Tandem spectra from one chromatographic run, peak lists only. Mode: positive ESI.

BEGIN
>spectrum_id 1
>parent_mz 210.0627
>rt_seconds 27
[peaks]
1) 111.0086,100
2) 139.0040,86
3) 129.0184,36
4) 140.0050,11
5) 157.0136,9
6) 115.0006,9
7) 87.0100,9
8) 112.0126,6
9) 130.0900,4
END

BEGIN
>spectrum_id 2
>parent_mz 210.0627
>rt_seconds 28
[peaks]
1) 111.0084,100
2) 139.0032,87
3) 129.0180,36
4) 115.0048,16
5) 140.0051,14
6) 112.0128,11
7) 157.0146,10
8) 87.0089,6
END

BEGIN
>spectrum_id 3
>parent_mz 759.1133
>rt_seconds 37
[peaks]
1) 622.0282,100
2) 121.0646,35
3) 138.0909,18
4) 623.0300,15
5) 540.0076,4
6) 122.0680,4
END

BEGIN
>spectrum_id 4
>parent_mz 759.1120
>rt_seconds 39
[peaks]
1) 622.0283,100
2) 121.0645,32
3) 138.0909,17
4) 623.0325,17
5) 122.0685,5
END

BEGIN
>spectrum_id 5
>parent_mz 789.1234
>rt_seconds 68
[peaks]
1) 622.0283,100
2) 151.0752,72
3) 168.1022,24
4) 623.0308,16
5) 152.0776,6
END

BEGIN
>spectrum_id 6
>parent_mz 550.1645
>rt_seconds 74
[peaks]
1) 385.0842,100
2) 176.0154,48
3) 238.0143,34
4) 222.0198,34
5) 220.0044,32
6) 339.0782,31
7) 367.0721,30
8) 386.0845,26
9) 120.0823,19
10) 192.0085,14
11) 340.0829,12
12) 366.0740,12
13) 166.0837,12
14) 255.0019,11
15) 387.0858,9
16) 323.0845,9
17) 368.0734,9
18) 321.0702,8
19) 190.9786,7
20) 239.0182,7
21) 384.0893,6
22) 194.0224,6
23) 236.0161,6
24) 84.0459,6
25) 188.0707,5
26) 421.0369,5
27) 349.0585,5
28) 223.0155,5
29) 178.0157,5
30) 112.0988,4
31) 193.0189,4
32) 91.0536,4
33) 208.9961,4
34) 166.0015,4
35) 178.9787,4
36) 232.0295,4
END

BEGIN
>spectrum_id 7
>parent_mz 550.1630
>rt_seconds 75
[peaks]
1) 385.0857,100
2) 176.0160,55
3) 238.0161,46
4) 339.0789,40
5) 222.0196,38
6) 367.0735,30
7) 386.0878,29
8) 120.0793,28
9) 192.0086,26
10) 220.0065,19
11) 323.0847,15
12) 223.0192,15
13) 387.0846,15
14) 321.0657,14
15) 239.0210,11
16) 178.0157,11
17) 194.0270,10
18) 190.0051,9
19) 219.0034,8
20) 264.0529,8
21) 232.0273,8
22) 166.0894,7
23) 255.0037,7
24) 384.0916,7
25) 383.0964,7
26) 163.9975,7
27) 121.0846,7
28) 221.0030,7
29) 257.0023,6
30) 312.0688,6
31) 83.9585,6
32) 366.0758,6
33) 339.1840,6
34) 149.0100,6
35) 314.0745,6
36) 179.0188,6
END

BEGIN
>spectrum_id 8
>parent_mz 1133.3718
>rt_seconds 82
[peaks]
1) 284.0990,100
2) 152.0571,62
3) 285.1007,13
4) 567.1887,10
END

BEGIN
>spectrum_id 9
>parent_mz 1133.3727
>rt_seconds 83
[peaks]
1) 284.0984,100
2) 152.0566,69
3) 567.1886,13
4) 285.1000,12
5) 153.0573,5
END

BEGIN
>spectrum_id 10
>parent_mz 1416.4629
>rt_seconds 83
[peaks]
1) 284.0984,100
2) 567.1895,35
3) 152.0571,34
4) 285.1010,12
5) 568.1896,10
END

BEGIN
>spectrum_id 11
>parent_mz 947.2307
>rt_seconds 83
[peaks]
1) 152.0567,100
2) 284.0981,80
3) 306.0818,11
4) 153.0599,10
5) 285.1077,9
6) 313.0905,7
7) 489.0677,7
8) 638.1252,7
9) 589.1599,6
10) 307.0852,6
11) 491.1117,5
12) 590.1728,5
13) 621.1271,5
14) 178.0727,4
15) 135.0267,4
16) 286.0983,4
17) 341.2000,4
18) 398.0311,4
19) 151.9734,4
20) 458.1093,4
21) 469.0515,4
22) 662.3342,4
END

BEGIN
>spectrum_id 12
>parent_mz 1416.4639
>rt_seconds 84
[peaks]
1) 284.0986,100
2) 152.0562,46
3) 567.1877,34
4) 285.0994,15
5) 568.1882,13
6) 322.0549,9
7) 306.0795,9
8) 286.0992,5
END

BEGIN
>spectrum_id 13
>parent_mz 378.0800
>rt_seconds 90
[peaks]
1) 152.0568,100
2) 166.0711,90
3) 149.0429,22
4) 120.0839,13
5) 99.0437,13
6) 156.0126,12
7) 161.0949,12
8) 111.0407,11
9) 181.0810,11
10) 241.9650,11
11) 168.0711,10
12) 279.0031,10
13) 194.0077,10
14) 317.8370,9
15) 146.9737,9
16) 269.0893,9
17) 153.0596,9
18) 189.0492,9
19) 130.0822,8
20) 132.9706,8
21) 135.0297,8
22) 253.7973,8
23) 151.0264,8
24) 154.9465,8
25) 228.0579,8
26) 147.0432,8
27) 186.9826,8
28) 197.1359,8
29) 199.0669,8
30) 235.1383,8
31) 110.0354,8
32) 187.9763,8
33) 118.0855,7
34) 136.0337,7
35) 169.1218,7
36) 212.1344,7
END

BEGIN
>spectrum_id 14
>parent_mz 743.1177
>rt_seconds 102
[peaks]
1) 622.0286,100
2) 105.0687,14
3) 122.0965,12
4) 623.0302,12
END

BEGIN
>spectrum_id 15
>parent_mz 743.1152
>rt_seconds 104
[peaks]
1) 622.0262,100
2) 122.0952,18
3) 105.0709,15
4) 623.0317,11
5) 106.0721,5
END

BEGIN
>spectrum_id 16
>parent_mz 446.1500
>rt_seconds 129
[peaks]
1) 152.0557,100
2) 147.0790,16
3) 86.0944,11
4) 127.0881,11
5) 187.1078,11
6) 168.9719,11
7) 170.0800,10
8) 98.9883,10
9) 266.0970,10
10) 133.0609,9
11) 126.0412,9
12) 183.1203,9
13) 188.0964,9
14) 252.0771,9
15) 154.0148,9
16) 239.0019,9
17) 241.8537,9
18) 130.0437,9
19) 272.0296,9
20) 222.1276,8
21) 269.0666,8
22) 123.1096,8
23) 196.1350,8
24) 297.2086,8
25) 342.2442,8
26) 429.2392,8
27) 138.0565,8
28) 149.1411,8
29) 308.8691,8
30) 339.2272,8
31) 128.0470,8
32) 154.1753,8
33) 186.0889,8
34) 240.0944,8
35) 256.9653,8
36) 311.1096,8
END

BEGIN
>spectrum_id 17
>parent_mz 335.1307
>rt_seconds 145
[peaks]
1) 335.1305,100
2) 173.0800,13
3) 117.0249,8
4) 110.0615,7
5) 94.0620,6
6) 99.0279,6
7) 213.9891,6
8) 97.0611,5
9) 256.0419,5
10) 146.0083,5
11) 216.0826,5
12) 176.0701,5
13) 186.9365,5
14) 141.0041,5
15) 150.0629,5
16) 152.0570,4
17) 179.0667,4
18) 147.0360,4
19) 212.9607,4
20) 263.9317,4
21) 309.8485,4
22) 265.0214,4
23) 146.9685,4
24) 167.0802,4
25) 153.0491,4
26) 159.2078,4
27) 204.9364,4
28) 211.9608,4
29) 112.9885,4
30) 206.1280,4
31) 91.0511,4
32) 186.9800,4
33) 208.9983,4
34) 228.9988,4
35) 127.0321,3
36) 313.2105,3
END

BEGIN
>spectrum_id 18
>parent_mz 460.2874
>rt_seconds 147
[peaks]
1) 460.2861,100
2) 241.1294,88
3) 389.2492,23
4) 258.1583,23
5) 203.1376,23
6) 416.2605,19
7) 185.1028,18
8) 276.1722,15
9) 223.1179,15
10) 371.2392,15
11) 112.0857,14
12) 342.2182,14
13) 115.0864,13
14) 225.1699,12
15) 199.1060,12
16) 119.0794,12
17) 214.1329,11
18) 354.2187,11
19) 244.1661,11
20) 129.1022,11
21) 197.1068,10
22) 132.1039,9
23) 138.0677,9
24) 213.1392,9
25) 240.8807,9
26) 241.0320,9
27) 169.1194,8
28) 96.0509,8
29) 359.2433,8
30) 145.0273,8
31) 114.0754,8
32) 271.1747,8
33) 390.2556,8
34) 153.1093,7
35) 206.0566,7
36) 216.1342,7
END

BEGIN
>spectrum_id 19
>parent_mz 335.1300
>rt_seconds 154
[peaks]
1) 137.0226,100
2) 155.0334,51
3) 335.1291,14
4) 99.0441,13
5) 104.0502,12
6) 109.0313,11
7) 138.0308,11
8) 120.0948,11
9) 192.9778,10
10) 156.0408,10
11) 101.0624,10
12) 304.1766,10
13) 152.0202,9
14) 184.9586,9
15) 197.0885,9
16) 191.1217,8
17) 193.0618,8
18) 85.0326,8
19) 136.0685,8
20) 196.1072,8
21) 226.9753,8
22) 115.9540,7
23) 290.0843,7
24) 103.0207,7
25) 139.0362,7
26) 196.9685,7
27) 130.9887,7
28) 132.9623,7
29) 208.0307,7
30) 161.0697,7
31) 171.0649,7
32) 183.9257,7
33) 233.0818,7
34) 135.0407,6
35) 111.0503,6
36) 230.9370,6
END

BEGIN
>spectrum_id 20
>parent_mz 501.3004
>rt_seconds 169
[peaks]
1) 215.1394,100
2) 501.3035,34
3) 216.1431,29
4) 84.0830,26
5) 287.1711,25
6) 169.0951,22
7) 129.1022,21
8) 225.1416,19
9) 153.1037,16
10) 231.0343,15
11) 185.1261,15
12) 186.1230,15
13) 270.1325,15
14) 283.1775,15
15) 258.0598,14
16) 101.1053,14
17) 141.1056,13
18) 402.2286,13
19) 167.1173,13
20) 131.9988,12
21) 288.1779,12
22) 179.1199,11
23) 195.1117,11
24) 269.1577,11
25) 130.1231,11
26) 366.2119,10
27) 483.2979,10
28) 257.9531,10
29) 267.1198,10
30) 181.1384,10
31) 185.1871,10
32) 242.1535,10
33) 244.1878,10
34) 357.1947,10
35) 446.6872,10
36) 471.2939,10
END

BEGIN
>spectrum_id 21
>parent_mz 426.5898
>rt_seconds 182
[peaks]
1) 110.0708,100
2) 155.0918,39
3) 129.1009,22
4) 166.0628,18
5) 249.0990,18
6) 84.0808,18
7) 360.8749,16
8) 171.1442,14
9) 348.8693,14
10) 251.1670,14
11) 342.2226,13
12) 410.2186,13
13) 266.1249,13
14) 112.0736,13
15) 83.0622,12
16) 237.1345,12
17) 181.0626,11
18) 361.2133,11
19) 111.0724,11
20) 408.2523,11
21) 359.2362,10
22) 225.0944,10
23) 93.0458,10
24) 209.0529,10
25) 167.0695,10
26) 349.1982,9
27) 197.1025,9
28) 221.1024,9
29) 209.0861,9
30) 325.1823,8
31) 120.0836,8
32) 137.0561,8
33) 254.1588,8
34) 288.2040,8
35) 191.1281,8
36) 369.8869,8
END

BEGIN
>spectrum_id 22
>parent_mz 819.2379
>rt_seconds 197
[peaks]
1) 188.0707,100
2) 205.0972,97
3) 206.1000,11
4) 189.0741,11
5) 146.0594,5
END

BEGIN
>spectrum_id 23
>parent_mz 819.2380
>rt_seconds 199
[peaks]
1) 205.0972,100
2) 188.0705,99
3) 206.0990,16
4) 189.0739,10
5) 146.0605,4
END

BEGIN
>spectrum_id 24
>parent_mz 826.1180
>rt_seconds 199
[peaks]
1) 622.0280,100
2) 188.0702,40
3) 205.0962,22
4) 623.0316,15
5) 189.0737,6
END

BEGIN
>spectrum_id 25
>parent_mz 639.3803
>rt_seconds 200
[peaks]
1) 639.3792,100
2) 110.0719,38
3) 630.8643,31
4) 531.7959,27
5) 188.0720,26
6) 171.1449,21
7) 463.1036,19
8) 540.3075,18
9) 631.3613,18
10) 603.8589,17
11) 249.1007,17
12) 166.0668,12
13) 336.1990,12
14) 636.3856,11
15) 237.1361,11
16) 581.8166,10
17) 604.3624,10
18) 155.0917,10
19) 595.3545,9
20) 220.1084,9
21) 622.8602,8
22) 129.0996,8
23) 464.1023,8
24) 589.8427,8
25) 206.0954,8
26) 532.2991,8
27) 618.3494,8
28) 266.1207,8
29) 514.2856,8
30) 205.0962,7
31) 439.2686,7
32) 631.8729,7
33) 164.1191,7
34) 186.1249,7
35) 198.1282,7
36) 568.8329,7
END

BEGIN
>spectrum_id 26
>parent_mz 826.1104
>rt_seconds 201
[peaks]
1) 622.0217,100
2) 188.0684,42
3) 205.0944,19
4) 623.0234,16
5) 189.0721,4
END

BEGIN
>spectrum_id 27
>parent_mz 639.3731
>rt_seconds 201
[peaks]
1) 639.3720,100
2) 110.0704,34
3) 188.0677,21
4) 463.0998,17
5) 630.8614,15
6) 603.8607,15
7) 531.7913,14
8) 540.3000,13
9) 336.1985,12
10) 155.0892,12
11) 205.0939,11
12) 129.0981,10
13) 604.3596,8
14) 532.2987,8
15) 529.7990,7
16) 266.1194,7
17) 166.0576,6
18) 410.2365,6
19) 538.3074,6
20) 463.2574,6
21) 111.0742,5
22) 156.0944,5
23) 631.3587,5
24) 249.0920,5
25) 532.8006,5
26) 589.8402,5
27) 604.8580,5
28) 404.7391,5
29) 189.0688,4
30) 220.1074,4
31) 337.1988,4
32) 496.2750,4
33) 121.0366,4
34) 574.3346,4
35) 581.3220,4
36) 504.7787,4
END

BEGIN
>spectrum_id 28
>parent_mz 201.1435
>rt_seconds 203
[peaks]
1) 146.0580,100
2) 143.0706,48
3) 118.0642,41
4) 115.0522,39
5) 142.0634,31
6) 130.0631,30
7) 132.0780,28
8) 144.0779,27
9) 86.0949,25
10) 117.0565,24
11) 159.0891,21
12) 130.0980,18
13) 116.0581,14
14) 105.0675,11
15) 105.1062,10
16) 170.0579,9
17) 175.1176,9
18) 171.0588,8
19) 91.0558,8
20) 160.0807,7
21) 130.9365,7
22) 188.0742,7
23) 93.0661,7
24) 110.0722,7
25) 128.0562,7
26) 110.1160,7
27) 144.0448,7
28) 78.9474,6
29) 147.9488,6
30) 131.9624,5
31) 118.9430,5
32) 141.0501,5
33) 145.0645,5
34) 150.1529,5
35) 158.0912,5
36) 145.1135,5
END

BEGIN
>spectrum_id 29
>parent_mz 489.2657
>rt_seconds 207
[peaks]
1) 173.1277,100
2) 188.0702,65
3) 201.1226,50
4) 147.0737,40
5) 143.0766,26
6) 272.1597,25
7) 128.0178,21
8) 289.1489,21
9) 174.1350,20
10) 228.0988,20
11) 166.0492,16
12) 416.1125,15
13) 241.0622,15
14) 146.0571,15
15) 315.2030,14
16) 218.1154,14
17) 224.0326,14
18) 162.0455,14
19) 129.1047,13
20) 344.0926,13
21) 162.0981,13
22) 202.1282,12
23) 240.1371,12
24) 195.0761,12
25) 152.0554,12
26) 327.0691,12
27) 112.0483,11
28) 259.0745,11
29) 136.0567,11
30) 98.0270,11
31) 196.0415,10
32) 355.0366,10
33) 112.0750,10
34) 168.0638,10
35) 115.0855,10
36) 254.1527,10
END

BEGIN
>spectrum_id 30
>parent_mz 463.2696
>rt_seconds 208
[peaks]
1) 463.2709,100
2) 129.1027,47
3) 427.7445,43
4) 371.2032,40
5) 181.0586,39
6) 226.0810,38
7) 139.0513,31
8) 188.0697,29
9) 115.0879,28
10) 454.7515,27
11) 345.1709,25
12) 214.0533,24
13) 110.0683,23
14) 112.0878,22
15) 455.2563,21
16) 371.7107,20
17) 396.2288,20
18) 428.2497,20
19) 394.1749,20
20) 152.0537,19
21) 397.7299,19
22) 140.0887,18
23) 84.0455,18
24) 130.0878,18
25) 254.1655,17
26) 124.0844,17
27) 185.0916,17
28) 339.6898,16
29) 381.2731,16
30) 90.0539,16
31) 407.2555,16
32) 145.0575,15
33) 153.0651,15
34) 179.0504,15
35) 266.1252,15
36) 331.6804,15
END

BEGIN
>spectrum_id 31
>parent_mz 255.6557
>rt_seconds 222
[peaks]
1) 110.0718,100
2) 156.0770,48
3) 129.1017,26
4) 93.0446,15
5) 166.0630,8
6) 95.0616,7
7) 157.0790,6
8) 111.0724,6
9) 112.0853,6
10) 164.1167,5
11) 209.1301,5
12) 130.1063,5
13) 158.0844,5
14) 151.0878,4
15) 251.0727,4
16) 87.0826,4
17) 175.1214,4
18) 208.1141,4
19) 81.0445,4
20) 183.1468,4
21) 193.1357,4
22) 237.1297,4
23) 242.1934,4
END

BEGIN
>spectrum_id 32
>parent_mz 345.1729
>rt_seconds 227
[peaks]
1) 110.0710,100
2) 221.1025,32
3) 176.0812,23
4) 249.0984,23
5) 269.1584,18
6) 201.1050,18
7) 274.1290,15
8) 195.0863,13
9) 207.1224,13
10) 235.1165,13
11) 129.1016,12
12) 155.0802,11
13) 127.0850,11
14) 166.0610,10
15) 292.1360,10
16) 306.1202,9
17) 267.1103,8
18) 257.1175,8
19) 264.1491,8
20) 204.0739,7
21) 156.0747,7
22) 167.0915,6
23) 223.1549,6
24) 239.1111,6
25) 205.0754,6
26) 246.1304,6
27) 84.0435,6
28) 138.0645,6
29) 111.0737,5
30) 194.0916,5
31) 324.1299,5
32) 137.0682,5
33) 122.0700,5
34) 215.0986,5
35) 179.1418,4
36) 223.0831,4
END

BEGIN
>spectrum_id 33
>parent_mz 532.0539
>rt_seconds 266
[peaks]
1) 129.1024,100
2) 222.1131,60
3) 163.0718,53
4) 136.0744,46
5) 530.2812,46
6) 173.1272,44
7) 201.1224,44
8) 120.0791,37
9) 293.1817,32
10) 167.0860,32
11) 325.1407,30
12) 110.0721,29
13) 191.0804,28
14) 86.0985,25
15) 453.2473,24
16) 226.1559,24
17) 183.1145,23
18) 197.1273,21
19) 337.1853,21
20) 115.0879,21
21) 410.7136,21
22) 175.1186,20
23) 186.1249,20
24) 247.1451,20
25) 227.1041,20
26) 169.1026,20
27) 458.2288,19
28) 121.0870,19
29) 155.1202,18
30) 177.0561,18
31) 199.1098,18
32) 198.1299,17
33) 159.0776,17
34) 84.0813,17
35) 211.1096,16
36) 203.1451,16
END

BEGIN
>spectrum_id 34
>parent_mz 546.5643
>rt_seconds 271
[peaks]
1) 136.0755,100
2) 299.1389,68
3) 327.1331,25
4) 129.1006,21
5) 300.1411,17
6) 173.1284,17
7) 137.0788,14
8) 86.0980,12
9) 201.1214,11
10) 183.1128,9
11) 177.0545,8
12) 249.1618,8
13) 226.1540,7
14) 163.0715,7
15) 200.1376,7
16) 219.1318,7
17) 174.1283,7
18) 328.1343,6
19) 155.1166,6
20) 84.0843,6
21) 222.1169,6
22) 213.0888,5
23) 110.0703,5
24) 197.1255,5
25) 120.0800,5
26) 186.1210,5
27) 355.1963,4
28) 171.1125,4
29) 215.1360,4
END

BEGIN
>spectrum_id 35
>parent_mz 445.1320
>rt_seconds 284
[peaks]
1) 177.0540,100
2) 145.0281,29
3) 129.1024,13
4) 136.0743,11
5) 178.0566,10
6) 120.0793,10
7) 146.0306,5
8) 86.0973,5
9) 117.0341,4
10) 130.0491,4
END

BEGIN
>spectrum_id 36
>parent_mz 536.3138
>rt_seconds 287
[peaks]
1) 136.0773,100
2) 249.1623,60
3) 147.0780,55
4) 277.1579,36
5) 260.1626,32
6) 130.0515,26
7) 129.1040,18
8) 250.1657,13
9) 261.1656,12
10) 243.1405,10
11) 278.1602,10
12) 177.0573,10
13) 120.0836,10
14) 86.0973,9
15) 110.0715,9
16) 187.1469,9
17) 137.0805,8
18) 188.1532,6
19) 199.1817,6
20) 145.0316,5
21) 201.1260,5
22) 215.1389,5
23) 199.1100,5
24) 257.2039,4
25) 315.1310,4
26) 198.0833,4
END

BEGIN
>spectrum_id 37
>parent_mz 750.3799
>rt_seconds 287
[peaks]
1) 747.4486,100
2) 748.4493,62
3) 197.1304,20
4) 461.2799,18
5) 169.1342,14
6) 582.3707,13
7) 296.1978,12
8) 287.1752,12
9) 483.2980,11
10) 583.3692,10
11) 265.1570,10
12) 462.2842,8
13) 129.1019,7
14) 554.3690,6
15) 455.2993,6
16) 298.1798,6
17) 198.1318,6
18) 564.3585,6
19) 177.0585,5
20) 729.4390,5
21) 187.1230,5
22) 465.2847,5
23) 555.3785,4
24) 466.2809,4
25) 183.1576,4
END

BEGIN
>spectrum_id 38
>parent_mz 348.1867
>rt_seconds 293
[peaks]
1) 123.0443,100
2) 222.1130,82
3) 293.1864,23
4) 165.0547,14
5) 223.1157,9
6) 124.0471,9
7) 112.1116,6
8) 137.0597,4
END

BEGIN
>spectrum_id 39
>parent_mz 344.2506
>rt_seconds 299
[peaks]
1) 185.1625,100
2) 86.0959,45
3) 231.1669,26
4) 163.0363,16
5) 222.1093,15
6) 132.1000,13
7) 186.1661,8
8) 123.0427,7
9) 213.1562,7
10) 117.0319,5
11) 232.1686,4
12) 165.0512,4
END

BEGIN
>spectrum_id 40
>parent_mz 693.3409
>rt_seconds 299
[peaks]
1) 693.3402,100
2) 293.1829,62
3) 222.1096,43
4) 531.3098,27
5) 220.0941,15
6) 294.1852,11
7) 163.0367,10
8) 532.3135,8
9) 223.1129,5
10) 291.1665,4
11) 513.3021,4
12) 455.2102,3
13) 221.1275,3
END

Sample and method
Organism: Solanum tuberosum
Mass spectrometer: maXis Impact
Run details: material: potato tuber; treatment: Baked; method: C18 reversed-phase, positive polarity, maXis Impact; flesh color: White; strain: Russet Burbank
Project: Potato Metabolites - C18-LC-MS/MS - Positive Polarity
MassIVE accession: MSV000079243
